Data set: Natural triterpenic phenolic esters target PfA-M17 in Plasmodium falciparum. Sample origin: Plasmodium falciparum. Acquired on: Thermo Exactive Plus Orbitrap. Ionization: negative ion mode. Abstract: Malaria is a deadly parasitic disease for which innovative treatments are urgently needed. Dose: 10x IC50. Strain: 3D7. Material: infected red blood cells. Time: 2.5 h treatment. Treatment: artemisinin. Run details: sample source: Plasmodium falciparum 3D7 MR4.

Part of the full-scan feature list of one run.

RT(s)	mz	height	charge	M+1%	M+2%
1308	334.238	1.1e6	1	21	-
1312	415.353	2.0e6	1	21	-
1312	317.211	6.8e5	1	27	-
1312	498.353	5.6e5	1	26	-
1312	488.410	3.4e6	-	-	-
1312	855.785	2.6e6	1	54	18
1312	533.413	2.3e6	1	28	5
1312	532.417	1.3e6	-	-	-
1312	457.400	1.1e6	1	29	-
1312	503.422	7.2e5	1	27	-
1312	638.329	4.9e5	1	35	-
1312	509.392	4.7e5	1	25	-
1312	463.366	4.4e5	1	32	27
1313	765.681	9.0e5	1	52	13
1313	771.516	7.9e5	-	-	-
1314	337.285	6.1e5	1	23	-
1314	400.306	4.3e6	1	23	3
1314	783.692	1.0e6	1	53	12
1315	747.516	9.6e5	1	44	12
1315	443.347	4.9e5	1	32	-
1315	391.273	3.0e6	1	22	34
1315	343.265	5.2e5	-	-	-
1315	669.397	4.3e5	1	35	-
1316	449.337	1.3e6	1	29	-
1316	526.457	1.2e6	1	34	-
1316	311.270	9.9e5	1	19	-
1316	429.331	5.4e5	1	27	-
1316	384.253	4.1e5	1	28	-
1316	455.421	4.1e5	1	32	-
1316	482.395	4.0e5	1	30	-
1316	441.368	9.5e5	1	25	-
1318	370.259	6.2e5	1	23	-
1319	497.395	6.4e5	1	27	-
1319	469.400	4.1e5	-	-	-
1319	444.343	4.0e5	-	-	-
1319	483.379	9.6e5	1	25	-
1319	466.364	7.3e5	1	29	-
1319	395.291	5.2e5	1	23	-
1320	432.383	6.3e5	1	32	-
1320	452.385	4.0e5	1	29	-
1322	395.363	4.6e5	1	25	-
1322	357.311	6.2e5	1	20	-
1322	568.504	5.9e5	1	37	-
1325	528.473	6.5e5	1	34	-
1326	387.322	7.7e5	-	-	-
1326	454.353	5.0e5	1	27	-
1327	457.400	1.9e6	1	28	4
1327	354.264	7.8e5	1	24	-
1327	469.436	5.9e5	1	29	-
1330	599.319	4.0e5	1	31	-
1330	438.358	1.0e6	1	29	-
1330	385.343	4.8e5	1	26	-
1332	269.248	7.0e5	1	19	-
1332	326.269	1.1e6	1	20	-
1333	400.306	2.4e6	1	23	3
1333	492.405	4.0e5	1	34	-
1333	447.335	2.2e6	1	26	29
1334	524.298	4.9e5	1	25	-
1335	401.337	4.9e5	1	26	-
1336	448.306	1.7e6	1	27	4
1336	511.303	4.1e5	1	30	-
1336	469.400	4.4e5	1	26	-
1337	396.347	1.2e6	1	26	-
1337	432.384	6.1e5	1	32	-
1340	526.458	1.3e6	1	33	5
1341	445.319	6.2e5	1	29	28
1341	372.254	5.5e5	1	24	-
1342	469.364	2.2e6	1	27	4
1342	283.238	4.0e5	1	17	-
1342	337.285	1.1e6	1	21	-
1342	466.364	6.1e5	1	28	-
1345	492.405	1.2e6	1	33	6
